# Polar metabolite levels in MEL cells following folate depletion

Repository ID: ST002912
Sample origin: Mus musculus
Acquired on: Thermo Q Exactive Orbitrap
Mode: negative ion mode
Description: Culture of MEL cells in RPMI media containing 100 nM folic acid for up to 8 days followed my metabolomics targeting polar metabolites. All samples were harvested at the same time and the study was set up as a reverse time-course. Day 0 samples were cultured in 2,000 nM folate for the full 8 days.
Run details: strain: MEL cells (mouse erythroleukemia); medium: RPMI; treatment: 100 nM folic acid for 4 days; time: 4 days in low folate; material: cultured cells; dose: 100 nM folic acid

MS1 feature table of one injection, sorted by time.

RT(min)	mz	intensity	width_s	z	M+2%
6.44	281.052	2.5e5	27	-	-
6.44	221.013	2.3e5	42	-	-
6.44	390.050	2.2e5	38	-	-
6.44	235.035	1.8e5	68	-	-
6.44	181.012	1.5e5	39	-	-
6.44	306.052	1.3e5	23	-	-
6.44	73.030	1.3e5	22	-	-
6.44	127.999	9.6e4	42	-	-
6.44	142.051	9.1e4	40	-	-
6.44	408.048	8.3e4	25	-	-
6.44	114.025	8.1e4	35	-	-
6.44	389.018	7.5e4	19	-	-
6.44	153.055	7.3e4	22	-	-
6.44	306.065	7.3e4	23	-	-
6.44	313.005	6.6e4	39	-	-
6.44	384.098	6.3e4	27	-	-
6.44	191.108	6.0e4	30	-	-
6.44	191.032	5.2e4	14	-	-
6.44	210.034	5.2e4	27	-	-
6.44	145.003	4.0e4	20	-	-
6.44	327.058	4.0e4	14	-	-
6.44	89.033	3.9e4	30	-	-
6.44	162.013	3.7e4	12	-	-
6.44	190.933	3.5e4	16	-	-
6.46	401.059	4.5e5	30	1	-
6.46	89.003	8.7e4	16	-	-
6.46	251.041	7.0e4	32	-	-
6.46	212.018	6.7e4	37	-	-
6.46	399.042	6.5e4	23	-	-
6.46	211.009	6.1e4	36	-	-
6.46	255.001	6.0e4	54	-	-
6.46	125.900	5.7e4	19	-	-
6.46	308.052	5.2e4	16	-	-
6.46	158.083	4.1e4	19	-	-
6.46	99.020	3.5e4	38	-	-
6.48	114.937	8.7e4	29	-	-
6.48	405.030	5.9e4	36	-	-
6.48	322.051	4.5e4	26	-	-
6.48	298.038	3.9e4	9	-	-
6.48	196.986	3.7e4	25	-	-
6.48	340.072	3.5e4	10	-	-
6.51	355.053	2.1e5	40	-	-
6.51	218.031	1.3e5	35	-	-
6.51	156.054	9.5e4	19	-	-
6.51	353.038	7.8e4	29	-	-
6.51	156.999	6.4e4	20	-	-
6.51	288.987	5.8e4	36	-	-
6.51	370.012	5.7e4	22	-	-
6.51	155.023	4.5e4	17	-	-
6.51	109.041	4.0e4	10	-	-
6.51	385.004	3.9e4	32	-	-
6.53	133.032	8.8e4	33	-	-
6.53	394.101	5.9e4	20	-	-
6.53	156.006	5.3e4	65	-	-
6.53	269.213	4.2e4	19	-	-
6.53	140.072	2.9e4	23	-	-
6.56	382.064	1.7e5	39	-	-
6.56	280.105	7.9e4	26	-	-
6.56	485.205	4.2e4	53	-	-
6.56	306.077	3.5e4	31	-	-
6.56	158.127	3.4e4	38	-	-
6.56	185.155	3.2e4	19	-	-
6.58	129.025	1.4e5	29	-	-
6.58	100.041	9.7e4	17	-	-
6.58	272.944	6.8e4	35	-	-
6.58	135.046	5.0e4	10	-	-
6.58	213.187	3.8e4	20	-	-
6.58	264.045	3.6e4	13	-	-
6.58	274.021	3.6e4	14	-	-
6.58	98.967	3.2e4	23	-	-
6.58	191.091	2.7e4	13	-	-
6.60	220.083	1.3e5	19	-	-
6.60	192.999	9.9e4	33	-	-
6.60	270.977	6.5e4	38	-	-
6.60	112.004	6.0e4	72	-	-
6.60	412.111	4.5e4	29	-	-
6.60	140.036	4.2e4	7	-	-
6.60	176.029	3.4e4	16	-	-
6.60	100.988	3.2e4	9	-	-
6.63	125.900	6.6e4	9	-	-
6.63	134.047	5.0e4	29	-	-
6.65	422.113	5.0e4	12	-	-
6.65	414.127	4.2e4	17	-	-
6.65	171.029	3.4e4	45	-	-
6.65	254.221	3.4e4	16	-	-
6.68	211.098	4.4e4	45	-	-
6.68	169.087	3.9e4	13	-	-
6.68	267.234	3.3e4	22	-	-
6.68	103.040	3.2e4	23	-	-
6.68	277.145	2.8e4	36	-	-
6.68	94.993	2.5e4	20	-	-
6.70	229.001	5.1e4	28	-	-
6.70	314.031	2.9e4	13	-	-
6.73	282.120	7.4e4	16	-	-
6.73	285.095	6.2e4	19	-	-
6.73	147.067	4.6e4	23	-	-
6.73	232.925	4.5e4	17	-	-
6.73	396.350	4.1e4	15	-	-
6.73	112.041	3.5e4	36	-	-
6.73	72.970	3.1e4	26	-	-
